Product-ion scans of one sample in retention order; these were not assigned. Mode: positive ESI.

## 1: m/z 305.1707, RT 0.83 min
113.061 <30%>
222.963 <50%>
222.969 <30%>
245.054 <20%>
305.173 <100%>

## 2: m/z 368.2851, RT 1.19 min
88.113 <23%>
351.231 <11%>
368.282 <100%>
368.287 <62%>

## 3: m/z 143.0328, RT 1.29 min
82.999 <40%>
84.003 <20%>
84.083 <50%>
84.087 <50%>
101.009 <20%>
101.107 <100%>
101.111 <60%>
102.091 <20%>
143.033 <20%>

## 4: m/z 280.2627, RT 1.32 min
149.020 <87%>
149.025 <85%>
150.022 <54%>
150.027 <100%>
150.031 <57%>
205.085 <23%>
206.081 <28%>
206.085 <43%>
206.089 <58%>
280.263 <15%>

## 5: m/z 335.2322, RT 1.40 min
58.912 <4%>
59.062 <18%>
59.070 <14%>
177.167 <4%>
193.089 <4%>
205.081 <4%>
216.953 <4%>
224.065 <4%>
335.228 <45%>
335.236 <100%>

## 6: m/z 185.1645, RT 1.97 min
84.080 <22%>
84.085 <34%>
124.021 <22%>
125.029 <22%>
144.028 <22%>
144.052 <22%>
170.093 <22%>
170.108 <22%>
185.162 <77%>
185.165 <100%>

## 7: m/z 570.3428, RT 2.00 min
133.082 <9%>
553.435 <18%>
570.338 <73%>
570.344 <100%>
570.351 <73%>

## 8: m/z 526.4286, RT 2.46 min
327.203 <10%>
466.990 <10%>
509.393 <10%>
509.406 <21%>
526.424 <100%>

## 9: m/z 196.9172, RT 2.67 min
113.035 <16%>
151.149 <10%>
152.930 <10%>
155.077 <21%>
196.920 <100%>

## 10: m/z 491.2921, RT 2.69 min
155.107 <3%>
191.082 <3%>
379.174 <3%>
385.007 <3%>
389.269 <3%>
408.221 <3%>
435.234 <10%>
489.767 <7%>
491.291 <100%>
491.297 <55%>

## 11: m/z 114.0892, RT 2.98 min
68.051 <4%>
69.071 <4%>
70.063 <4%>
72.044 <4%>
72.083 <4%>
72.980 <4%>
79.055 <8%>
96.075 <4%>
114.088 <60%>
114.092 <100%>

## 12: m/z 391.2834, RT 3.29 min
113.128 <14%>
149.017 <18%>
149.020 <50%>
149.024 <50%>
149.027 <32%>
149.031 <20%>
167.032 <29%>
279.162 <16%>
391.282 <67%>
391.287 <100%>

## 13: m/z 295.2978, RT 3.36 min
83.084 <11%>
97.101 <11%>
139.146 <11%>
221.223 <11%>
245.222 <11%>
245.231 <17%>
263.233 <28%>
263.237 <22%>
295.295 <100%>
295.300 <83%>

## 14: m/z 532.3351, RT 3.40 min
327.224 <3%>
389.791 <3%>
473.262 <11%>
474.347 <3%>
488.955 <3%>
490.099 <3%>
510.341 <5%>
510.366 <6%>
532.332 <100%>
532.338 <97%>

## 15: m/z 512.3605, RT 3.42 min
95.085 <4%>
104.112 <4%>
133.082 <4%>
343.198 <4%>
408.921 <4%>
411.161 <4%>
411.204 <4%>
426.366 <4%>
453.159 <4%>
512.360 <100%>

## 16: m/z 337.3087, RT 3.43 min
59.061 <100%>
279.091 <8%>
337.306 <47%>
337.311 <30%>

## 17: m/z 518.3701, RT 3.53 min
159.061 <33%>
159.068 <25%>
381.295 <18%>
441.306 <18%>
441.314 <22%>
441.320 <29%>
441.329 <22%>
518.363 <85%>
518.370 <100%>
518.376 <78%>

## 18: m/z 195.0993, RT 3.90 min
89.060 <100%>
107.074 <49%>
116.965 <49%>
133.083 <76%>
180.100 <49%>

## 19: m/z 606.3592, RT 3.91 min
104.107 <11%>
546.348 <11%>
606.352 <100%>
606.363 <100%>

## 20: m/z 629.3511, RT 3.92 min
466.252 <10%>
547.343 <21%>
547.366 <31%>
569.326 <10%>
629.351 <53%>
629.358 <100%>

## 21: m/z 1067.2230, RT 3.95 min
1047.222 <13%>
1067.215 <100%>
1067.224 <79%>
1067.233 <60%>

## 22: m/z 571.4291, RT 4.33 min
527.212 <15%>
562.912 <12%>
571.431 <100%>

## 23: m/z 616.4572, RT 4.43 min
607.918 <21%>
616.451 <95%>
616.462 <100%>

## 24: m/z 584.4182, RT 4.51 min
160.090 <8%>
286.177 <15%>
364.293 <15%>
584.410 <84%>
584.421 <100%>

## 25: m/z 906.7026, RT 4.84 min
478.788 <5%>
624.430 <5%>
844.753 <5%>
844.868 <5%>
844.942 <5%>
846.993 <5%>
862.661 <5%>
906.691 <95%>
906.704 <70%>
906.712 <100%>

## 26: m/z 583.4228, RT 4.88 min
59.062 <3%>
412.343 <3%>
443.294 <3%>
477.377 <3%>
477.846 <3%>
479.089 <3%>
479.231 <3%>
479.271 <3%>
481.814 <3%>
583.424 <100%>

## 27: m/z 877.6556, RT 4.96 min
310.212 <5%>
877.651 <53%>
877.659 <100%>
877.667 <63%>

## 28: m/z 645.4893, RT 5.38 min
128.958 <4%>
643.466 <7%>
645.493 <100%>

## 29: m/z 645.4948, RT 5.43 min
174.164 <4%>
645.496 <100%>

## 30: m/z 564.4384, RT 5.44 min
178.128 <5%>
309.264 <5%>
457.984 <5%>
459.040 <5%>
460.079 <5%>
564.432 <100%>
564.442 <55%>

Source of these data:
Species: Homo sapiens
Preparation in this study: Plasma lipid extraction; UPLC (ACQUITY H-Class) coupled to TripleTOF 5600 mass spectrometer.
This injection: material: plasma
Dataset: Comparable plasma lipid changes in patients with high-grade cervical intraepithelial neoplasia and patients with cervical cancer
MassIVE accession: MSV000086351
